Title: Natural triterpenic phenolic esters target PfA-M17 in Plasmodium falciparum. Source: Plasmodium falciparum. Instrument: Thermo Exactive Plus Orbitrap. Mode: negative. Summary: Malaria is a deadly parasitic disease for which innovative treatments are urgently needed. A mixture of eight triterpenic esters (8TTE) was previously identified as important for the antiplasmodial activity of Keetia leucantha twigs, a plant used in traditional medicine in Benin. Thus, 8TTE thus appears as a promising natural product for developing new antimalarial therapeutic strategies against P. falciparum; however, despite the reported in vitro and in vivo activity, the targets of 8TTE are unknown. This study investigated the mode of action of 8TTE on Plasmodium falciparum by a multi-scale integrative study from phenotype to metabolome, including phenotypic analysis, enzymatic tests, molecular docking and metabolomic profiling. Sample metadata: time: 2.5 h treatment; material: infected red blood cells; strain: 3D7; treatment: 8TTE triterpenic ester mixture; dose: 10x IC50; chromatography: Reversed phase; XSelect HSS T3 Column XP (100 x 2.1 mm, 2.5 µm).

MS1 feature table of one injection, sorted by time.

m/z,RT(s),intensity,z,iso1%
380.279,1250,8.1e5,1,25
457.282,1250,7.7e5,1,26
397.225,1250,6.4e5,-,-
656.520,1250,4.6e5,-,-
359.254,1250,4.2e6,1,19
481.327,1250,2.7e6,1,28
392.243,1250,1.1e6,1,19
706.535,1250,4.7e5,1,43
445.306,1251,1.5e6,1,26
471.378,1251,1.2e6,-,-
346.239,1251,2.5e6,1,19
390.247,1251,1.8e6,-,-
337.285,1251,1.5e6,1,23
389.250,1251,8.6e5,-,-
569.451,1251,6.0e5,-,-
469.327,1252,1.4e6,1,30
653.520,1252,1.1e6,1,44
412.269,1252,3.7e6,1,27
404.267,1252,1.1e6,-,-
456.343,1252,5.5e5,1,26
438.332,1252,4.3e5,-,-
451.316,1253,1.6e6,1,22
324.253,1253,7.2e5,-,-
692.556,1253,4.9e5,1,32
339.301,1253,4.9e5,-,-
453.332,1254,3.2e6,1,26
407.327,1254,2.5e6,1,27
269.222,1254,1.1e6,1,19
458.314,1254,6.1e5,-,-
422.338,1254,4.6e5,-,-
433.306,1254,2.1e6,1,21
482.358,1254,9.0e5,1,29
447.306,1255,1.5e6,1,23
378.336,1255,4.5e5,-,-
652.536,1255,4.4e5,-,-
342.264,1255,2.7e6,1,19
429.332,1255,2.5e6,1,28
336.253,1255,1.3e6,1,21
596.572,1255,5.1e5,1,42
414.313,1255,4.4e5,-,-
443.303,1256,2.6e6,1,26
421.379,1256,6.8e5,1,28
568.468,1256,6.2e5,1,35
445.291,1256,4.3e5,-,-
430.279,1256,3.2e6,1,26
443.384,1256,2.0e6,1,28
419.290,1256,1.7e6,1,22
389.262,1256,1.4e6,-,-
411.358,1256,1.4e6,1,27
691.572,1256,1.4e6,1,46
373.269,1256,8.5e5,-,-
512.405,1256,4.6e5,-,-
662.582,1256,4.5e5,1,46
567.483,1257,3.5e6,1,36
319.215,1257,1.4e6,1,17
344.258,1257,1.4e6,1,13
447.334,1257,1.0e6,1,32
388.266,1257,8.1e5,-,-
250.144,1257,7.0e5,-,-
369.311,1257,7.0e5,1,25
283.230,1257,6.9e5,-,-
580.467,1257,6.6e5,1,31
417.288,1257,6.5e5,-,-
510.389,1257,5.9e5,-,-
637.525,1257,4.5e5,-,-
305.211,1257,4.5e5,-,-
284.237,1257,4.3e5,-,-
334.238,1258,3.5e6,1,23
435.285,1258,1.3e6,1,22
493.363,1258,6.6e5,1,36
578.488,1258,5.5e5,1,45
283.247,1258,5.3e5,-,-
471.262,1258,4.3e5,-,-
363.241,1258,6.4e5,-,-
624.530,1258,4.8e5,-,-
483.379,1259,1.6e6,1,33
376.261,1259,1.2e6,1,20
459.334,1259,5.7e5,-,-
262.180,1259,5.3e5,-,-
481.399,1260,1.5e6,1,30
258.206,1260,6.6e5,-,-
390.288,1260,5.6e5,-,-
429.368,1260,4.6e5,-,-
499.374,1260,9.0e5,1,25
475.329,1260,7.7e5,1,22
512.441,1260,6.7e5,1,32
325.183,1261,1.8e6,1,19
461.322,1261,7.2e5,1,28
414.332,1261,4.8e5,1,26
472.330,1262,4.5e5,-,-
455.384,1263,4.7e6,1,28
377.279,1263,8.8e5,1,25
405.311,1263,6.6e5,1,28
441.287,1263,4.4e5,-,-
612.493,1264,4.9e5,1,34
465.332,1264,3.7e6,1,29
399.358,1264,1.9e6,1,24
471.346,1264,1.6e6,1,28
343.295,1264,1.4e6,1,18
568.431,1264,1.1e6,1,28
496.374,1264,6.8e5,1,31
445.327,1264,4.9e5,-,-
374.265,1265,7.6e5,-,-
544.266,1265,7.3e5,1,27
337.285,1266,2.1e6,1,20
373.262,1266,1.5e6,-,-
368.327,1266,9.2e5,1,21
568.504,1266,8.9e5,-,-
387.322,1267,4.3e5,-,-
404.303,1267,6.0e5,-,-
755.660,1267,6.0e5,1,45
367.295,1268,1.4e6,1,23
457.363,1268,6.3e5,1,31
345.255,1268,5.3e5,-,-
399.321,1268,2.1e6,1,25
475.391,1268,2.0e6,1,26
380.279,1268,5.1e5,-,-
474.394,1268,4.9e5,-,-
469.363,1269,4.2e6,1,29
384.274,1269,3.1e6,1,22
345.280,1269,5.0e5,-,-
519.397,1269,4.3e5,-,-
365.280,1269,2.5e6,1,23
443.347,1269,6.0e5,1,24
499.337,1269,4.4e5,1,26
469.331,1270,1.9e6,1,30
334.239,1270,1.4e6,1,12
445.319,1270,8.3e5,1,26
381.311,1270,4.5e5,-,-
430.327,1271,5.1e5,-,-
485.358,1271,1.2e6,1,28
409.342,1271,6.6e5,1,28
461.314,1271,6.4e5,1,25
263.164,1272,3.0e6,1,18
453.368,1272,1.4e6,1,27
397.342,1272,5.1e5,1,26
444.343,1272,4.4e5,-,-
355.296,1272,3.8e6,1,21
430.280,1272,2.0e6,1,26
433.307,1272,9.7e5,1,20
486.389,1272,9.5e5,1,32
414.285,1272,6.9e5,1,27
311.222,1272,4.3e5,-,-
443.384,1273,1.3e6,1,28
428.337,1273,6.5e5,1,24
435.321,1273,4.4e5,-,-
376.261,1273,1.9e6,1,20
340.285,1273,5.3e5,-,-
493.327,1274,4.8e5,1,31
424.353,1274,4.5e5,-,-
297.242,1274,6.2e5,1,20
443.303,1275,1.4e6,1,28
399.358,1275,1.2e6,1,21
359.290,1275,6.3e5,-,-
495.379,1275,5.5e5,1,27
393.311,1276,8.2e5,1,24
471.346,1277,1.7e6,1,37
747.516,1277,4.3e6,1,44
672.186,1277,1.1e6,1,43
337.204,1277,7.4e5,1,18
368.279,1277,6.5e5,1,21
863.563,1277,6.1e5,1,46
470.358,1277,6.0e5,1,26
647.393,1278,4.7e6,1,43
465.332,1278,2.7e6,1,30
861.546,1278,1.4e6,1,49
378.336,1278,1.0e6,1,24
885.546,1278,7.3e5,1,54
319.227,1278,2.6e6,1,22
399.285,1278,1.5e6,1,22
630.175,1278,8.0e5,1,38
414.313,1278,6.6e5,-,-
457.400,1278,6.2e5,1,26
407.267,1279,7.4e5,-,-
644.191,1279,6.8e5,1,39
790.123,1279,6.6e5,1,41
374.254,1280,4.8e6,1,22
404.304,1280,1.5e6,-,-
428.348,1280,1.3e6,1,24
431.311,1280,1.2e6,1,24
384.253,1280,8.2e5,1,26
597.303,1280,5.6e5,1,28
368.327,1280,5.1e5,1,23
406.301,1280,4.4e5,1,25
425.301,1280,2.0e6,1,27
481.399,1281,1.7e6,1,31
526.457,1281,1.9e6,1,31
475.391,1282,4.2e6,1,28
474.394,1282,1.0e6,-,-
339.199,1282,7.6e5,1,21
439.353,1282,5.7e5,1,28
306.243,1282,5.1e5,1,21
407.327,1282,2.6e6,1,27
519.397,1282,5.0e5,1,29
423.321,1283,3.0e6,1,23
272.222,1283,2.9e6,1,17
522.282,1283,8.3e5,1,26
373.261,1283,6.2e5,-,-
397.306,1284,4.7e6,1,24
412.317,1284,8.4e5,1,23
